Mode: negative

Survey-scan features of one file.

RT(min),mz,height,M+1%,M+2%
1.21,161.895,3.5e1,-,-
1.21,302.907,3.2e1,-,-
1.28,424.030,1.1e3,-,-
1.28,897.031,9.3e1,-,-
1.28,164.894,3.4e1,-,-
1.29,929.302,2.3e2,-,-
1.29,605.195,1.2e2,-,-
1.29,859.074,1.1e2,-,-
1.29,680.974,2.7e1,-,-
1.31,422.027,1.1e3,-,-
1.31,927.286,1.0e2,-,-
1.31,796.038,2.7e1,-,-
1.33,537.968,3.1e1,-,-
1.33,435.759,2.6e1,-,-
1.34,440.045,8.2e1,-,-
1.34,491.959,4.7e1,-,-
1.34,561.923,4.1e1,-,-
1.34,562.926,3.3e1,-,-
1.36,250.944,3.9e1,-,-
1.38,159.894,6.8e1,-,-
1.39,463.796,3.1e1,-,-
1.39,461.795,2.8e1,-,-
1.41,1251.392,2.5e2,-,-
1.41,433.956,3.5e1,-,-
1.43,306.077,3.4e2,-,-
1.43,669.082,1.0e2,-,-
1.43,272.090,8.3e1,-,-
1.43,1688.431,6.3e1,-,-
1.43,671.076,6.0e1,-,-
1.43,796.018,5.3e1,-,-
1.43,460.791,3.9e1,-,-
1.43,363.994,3.0e1,-,-
1.43,679.908,3.0e1,-,-
1.45,191.018,5.5e2,9,-
1.45,111.008,3.0e2,-,-
1.45,1099.162,2.8e2,46,-
1.45,743.125,2.8e2,30,-
1.45,540.057,2.5e2,-,-
1.45,799.042,1.5e2,-,-
1.45,320.908,1.1e2,-,-
1.45,619.993,1.1e2,-,-
1.45,801.044,9.7e1,-,-
1.45,129.020,5.0e1,-,-
1.46,1180.185,2.6e3,18,48
1.46,318.901,4.9e2,-,-
1.46,316.901,3.6e2,-,-
1.46,315.902,3.2e2,-,-
1.46,312.902,2.7e2,-,-
1.46,320.904,2.2e2,-,-
1.46,317.902,2.2e2,-,-
1.46,314.903,1.8e2,-,-
1.46,677.997,1.7e2,55,-
1.46,507.939,1.4e2,-,-
1.46,508.933,1.4e2,-,-
1.46,406.952,1.3e2,-,-
1.46,504.932,1.1e2,-,-
1.46,682.980,9.9e1,-,-
1.46,509.932,7.7e1,-,-
1.46,684.995,7.5e1,-,-
1.46,156.896,6.7e1,-,-
1.46,422.033,4.6e1,-,-
1.46,250.947,4.3e1,-,-
1.46,248.944,4.2e1,-,-
1.46,164.897,4.1e1,-,-
1.46,297.892,3.5e1,-,-
1.48,516.006,1.1e3,-,-
1.48,1310.147,1.0e3,48,59
1.48,437.378,7.6e2,-,-
1.48,437.553,7.1e2,24,-
1.48,755.953,4.8e2,30,51
1.48,675.998,4.8e2,-,-
1.48,680.986,3.9e2,-,-
1.48,1118.035,3.9e2,54,47
1.48,753.955,3.8e2,-,-
1.48,438.391,3.4e2,-,-
1.48,672.998,3.0e2,-,-
1.48,438.672,3.0e2,-,-
1.48,673.995,2.9e2,-,-
1.48,752.952,2.8e2,-,-
1.48,793.137,2.8e2,-,-
1.48,749.951,2.4e2,-,-
1.48,669.998,2.3e2,-,-
1.48,674.997,2.2e2,-,-
1.48,751.954,2.1e2,-,-
1.48,312.904,2.1e2,-,-
1.48,926.008,1.8e2,-,-
1.48,436.804,1.8e2,-,-
1.48,1802.126,1.6e2,-,-
1.48,878.101,1.5e2,-,-
1.48,374.044,1.3e2,-,-
1.48,314.900,1.2e2,-,-
1.48,918.150,1.0e2,40,-
1.48,421.023,1.0e2,-,-
1.48,439.247,9.6e1,-,-
1.48,843.996,9.0e1,-,-
1.48,403.945,5.0e1,-,-
1.48,298.892,3.0e1,-,-
1.50,873.092,6.4e3,28,31
1.50,437.052,2.9e3,-,-
1.50,1366.068,1.1e3,49,85
1.50,372.043,8.4e2,-,-
1.50,440.054,4.7e2,-,-
1.50,911.053,4.7e2,36,51
1.50,437.812,2.7e2,-,-
1.50,1364.070,2.0e2,88,-
1.50,1804.122,2.0e2,140,84
1.50,438.816,1.9e2,-,-
1.50,1122.048,1.7e2,-,-
1.50,676.990,1.3e2,-,-
1.50,1125.035,1.2e2,-,-
1.50,440.260,9.5e1,-,-
1.50,1373.068,7.7e1,-,-
1.50,178.017,6.6e1,-,-
1.51,1123.033,2.4e2,-,-
1.51,929.011,2.1e2,-,-
1.51,563.926,1.7e2,-,-
1.51,561.926,1.3e2,-,-
1.51,562.925,9.8e1,-,-
1.51,565.924,7.7e1,-,-
1.51,559.927,6.6e1,-,-
1.53,683.993,2.9e2,-,-
1.53,685.989,1.6e2,-,-
1.53,557.929,9.2e1,-,-
1.60,128.035,3.5e1,-,-
1.62,260.896,7.3e1,-,-
1.62,406.947,5.3e1,-,-
1.62,254.895,4.4e1,-,-
1.62,256.896,2.9e1,-,-
1.63,402.947,3.3e2,17,47
1.63,115.003,1.8e2,7,-
1.63,515.951,1.6e2,26,-
1.63,286.937,1.1e2,-,-
1.63,445.943,6.3e1,-,-
1.63,400.944,6.2e1,-,-
1.63,692.888,5.1e1,-,-
1.63,288.933,4.5e1,-,-
1.63,258.894,4.5e1,-,-
1.63,248.941,3.8e1,-,-
1.65,690.885,8.1e1,-,-
1.65,257.897,4.3e1,-,-
1.65,284.936,4.2e1,-,-
1.65,417.957,2.6e1,-,-
1.68,250.946,3.2e1,-,-
1.70,161.895,3.7e1,-,-
1.77,1032.352,4.0e1,-,-
1.79,436.042,8.4e2,19,-
1.84,306.078,3.9e1,-,-
1.85,611.147,1.1e3,28,17
1.85,117.019,2.1e2,-,-
1.85,598.098,1.1e2,-,-
1.85,631.179,8.0e1,-,-
1.85,287.960,7.8e1,-,-
1.85,739.026,6.7e1,-,-
1.85,665.065,5.4e1,-,-
1.85,664.065,4.6e1,-,-
1.85,736.029,4.3e1,-,-
1.85,568.090,3.0e1,-,-
1.87,160.894,7.6e1,-,-
1.89,669.068,6.7e1,-,-
1.94,645.192,3.3e2,31,-
1.94,763.217,1.9e2,-,-
1.94,637.070,6.0e1,-,-
1.96,505.981,1.4e2,-,-
1.96,551.985,1.3e2,-,-
1.97,451.064,1.3e3,-,-
1.97,452.057,1.3e3,23,-
1.97,647.205,1.8e2,-,-
1.97,386.063,1.5e2,-,-
1.97,577.937,1.2e2,-,-
1.97,553.982,8.1e1,-,-
1.97,571.939,7.7e1,-,-
1.97,939.088,6.7e1,-,-
2.02,568.089,1.3e2,-,-
2.06,645.190,3.3e2,-,-
2.06,250.944,2.8e1,-,-
2.21,248.941,3.1e1,-,-
2.26,643.121,1.2e2,-,-
2.33,164.895,4.6e1,-,-
2.33,250.946,3.6e1,-,-
2.35,667.924,3.5e1,-,-
2.36,465.078,8.6e2,-,-
2.36,466.072,8.1e2,-,-
2.38,464.072,1.1e3,-,-
2.40,146.900,2.7e1,-,-
2.47,309.121,1.3e2,-,-
2.52,161.895,4.5e1,-,-
2.52,686.144,3.9e1,-,-
2.53,461.538,3.5e1,-,-
2.55,479.042,1.8e3,25,15
2.55,477.028,1.5e3,32,-
2.55,464.055,1.1e3,-,-
2.55,465.050,8.0e2,-,-
2.55,462.039,3.6e2,-,-
2.55,461.033,2.2e2,-,-
2.55,493.025,1.4e2,-,-
2.55,507.045,1.3e2,-,-
2.55,511.031,1.2e2,-,-
2.55,827.120,5.5e1,-,-
2.55,578.951,3.4e1,-,-
2.55,483.007,2.8e1,-,-
